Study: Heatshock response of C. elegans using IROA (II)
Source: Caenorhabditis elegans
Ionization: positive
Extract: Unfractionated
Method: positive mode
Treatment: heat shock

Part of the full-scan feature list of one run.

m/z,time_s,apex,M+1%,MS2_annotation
295.141,288,9.3e6,-,
114.092,291,1.7e8,6,C6H12NO+
102.034,291,2.7e7,-,
192.150,293,1.2e8,-,
183.121,293,1.1e8,-,
120.044,293,9.0e7,-,
127.068,293,7.5e7,-,
84.081,293,6.8e7,-,
191.147,293,6.1e7,-,
184.124,293,4.8e7,-,
138.055,293,4.8e7,-,
145.078,293,4.7e7,-,
121.048,293,3.4e7,-,
126.065,293,3.1e7,-,
344.228,293,2.0e7,15,C14H30O8 [M+NH4]+
139.058,293,1.8e7,-,
144.075,293,1.8e7,-,
190.144,293,1.4e7,-,
349.183,293,1.2e7,-,
185.127,293,1.2e7,21,
189.132,295,1.2e9,1,
180.102,295,9.5e8,-,
188.129,295,5.8e8,-,
181.105,295,4.4e8,-,
128.107,295,2.3e8,-,
120.081,295,2.2e8,-,
187.125,295,1.5e8,-,
127.104,295,1.1e8,-,
182.108,295,1.0e8,-,
186.122,295,2.7e7,-,
183.112,295,2.7e7,-,
126.101,295,2.4e7,-,
122.087,295,1.9e7,-,
121.065,295,1.2e7,-,
184.115,295,1.2e7,-,
172.105,295,1.0e7,-,
185.119,295,9.1e6,-,
233.141,297,1.8e7,-,
223.108,297,1.5e7,-,
232.138,297,1.0e7,-,
98.512,297,9.9e6,-,
84.081,298,7.3e7,-,
130.159,302,3.8e7,9,
141.074,302,1.6e7,-,
147.094,302,1.4e7,-,
144.075,303,2.1e8,-,
143.072,303,8.2e7,-,
139.058,303,5.6e7,17,
102.034,303,2.9e7,-,
142.069,303,1.9e7,-,
154.990,303,1.0e7,-,
138.055,304,1.6e8,-,
388.254,304,2.4e7,17,
246.170,307,5.4e7,-,
258.210,307,4.8e7,-,
257.207,307,4.3e7,-,
247.173,307,3.3e7,29,
256.204,307,1.8e7,-,
295.165,308,1.3e7,-,
296.169,308,9.1e6,-,
84.081,309,4.6e7,-,
105.101,312,2.9e7,9,
104.097,312,1.7e7,-,
432.280,314,1.4e7,19,
149.023,315,1.6e7,8,
147.094,315,1.5e7,-,
141.074,315,1.4e7,-,
144.075,317,1.8e8,-,
143.072,317,6.1e7,-,
139.058,317,5.7e7,16,
124.039,317,1.2e7,-,
166.057,317,1.1e7,-,
160.037,317,1.1e7,-,
142.069,317,1.0e7,-,
130.060,317,9.7e6,-,
138.055,318,1.7e8,-,
102.034,318,3.1e7,-,
100.076,322,1.0e7,-,
476.307,323,1.0e7,-,
102.034,327,3.1e7,-,
84.081,329,5.0e7,-,
233.168,329,1.1e7,-,
222.132,329,1.0e7,-,
230.150,330,5.6e7,1,
219.113,330,4.9e7,-,
229.146,330,3.5e7,-,
220.116,330,2.9e7,-,
202.086,330,1.9e7,-,
213.123,330,1.8e7,-,
228.143,330,1.2e7,-,
212.120,330,1.2e7,-,
203.090,330,1.1e7,-,
84.081,340,4.8e7,-,C5H10N+
212.118,341,1.8e8,14,
192.102,349,1.1e7,-,
84.081,351,4.0e7,-,
102.034,351,3.4e7,-,
206.154,353,1.6e7,-,
172.133,355,1.1e7,9,C9H18NO2+
291.600,358,3.5e7,31,
291.098,358,2.6e7,-,
303.640,358,2.4e7,60,
292.102,358,2.3e7,47,
303.139,358,2.2e7,-,
302.637,358,1.6e7,-,
302.135,358,1.0e7,-,
582.193,358,1.0e7,-,
120.044,362,1.2e8,-,
127.068,362,7.5e7,-,
138.055,362,6.3e7,-,
145.078,362,4.5e7,-,
121.048,362,4.4e7,-,
126.065,362,3.0e7,-,
139.058,362,2.3e7,-,
144.075,362,1.8e7,-,
179.064,370,1.3e7,-,
102.034,377,3.8e7,-,
84.081,381,4.4e7,-,
321.131,381,2.1e7,18,
299.149,381,1.8e7,17,C15H23O6+
165.076,381,9.5e6,7,
135.081,381,9.4e6,10,
84.081,394,4.1e7,-,
243.088,394,1.8e7,-,lumichrome; C12H10N4O2 [M+H]+
244.091,394,1.0e7,-,
163.133,395,1.7e7,9,
228.159,407,1.1e7,-,C12H22NO3+
250.141,407,9.1e6,-,
84.081,410,4.3e7,-,C5H10N+
143.107,410,2.0e7,-,
150.130,410,1.6e7,-,
161.117,410,1.4e7,-,
168.141,410,1.2e7,-,
149.127,410,1.1e7,-,
313.162,410,9.0e6,-,
102.034,412,4.4e7,-,
183.078,416,9.9e6,-,
102.034,418,4.7e7,-,
492.131,421,1.9e7,-,
493.135,421,1.8e7,44,
508.185,421,1.5e7,-,
509.189,421,1.3e7,-,
507.182,421,1.1e7,-,
171.149,425,1.6e7,10,
233.078,427,2.7e7,12,
149.060,427,1.4e7,10,
152.017,431,1.4e7,8,
102.034,436,5.0e7,-,
210.141,444,1.1e7,23,
203.118,444,1.0e7,-,
154.990,445,1.2e7,-,
102.034,449,5.2e7,-,
256.191,451,1.0e7,14,
212.165,452,2.9e7,12,
230.175,452,2.5e7,13,C12H24NO3+
252.157,452,1.5e7,12,C12H23NNaO3+
200.165,452,1.3e7,11,C11H22NO2+
84.081,454,4.1e7,-,
155.107,454,1.6e7,10,C9H15O2+
127.112,454,1.1e7,8,C8H15O+
102.034,456,4.9e7,-,
120.044,458,9.8e6,-,
84.081,459,4.1e7,-,
83.060,459,1.8e7,-,
216.196,460,4.3e7,14,C12H26NO2+
238.178,460,1.5e7,12,
182.985,461,2.1e7,-,
167.013,461,1.8e7,5,
157.122,466,1.1e7,10,
84.081,474,4.6e7,-,
187.133,474,3.4e7,-,
109.101,474,3.3e7,-,
169.122,474,2.7e7,-,
117.128,474,2.7e7,-,
116.125,474,2.2e7,-,
196.163,474,2.1e7,-,
195.160,474,1.9e7,-,
178.153,474,1.7e7,-,
188.136,474,1.6e7,23,
177.149,474,1.5e7,-,
110.105,474,1.4e7,-,
115.121,474,1.3e7,-,
170.126,474,1.3e7,20,
194.157,474,1.3e7,-,
176.146,474,1.0e7,-,
339.178,475,1.8e7,-,
340.181,475,1.3e7,36,
102.034,477,5.5e7,-,
102.034,481,5.8e7,-,
264.232,485,1.3e7,17,C17H30NO+
244.191,488,9.6e7,14,C13H26NO3+
226.180,488,9.0e7,14,
84.081,488,4.4e7,-,
266.173,488,4.1e7,14,
83.060,488,2.5e7,-,
227.164,492,3.1e7,14,C13H23O3+
83.060,492,2.5e7,-,
209.154,492,1.1e7,13,
236.162,496,3.0e7,13,
214.180,497,5.1e7,13,
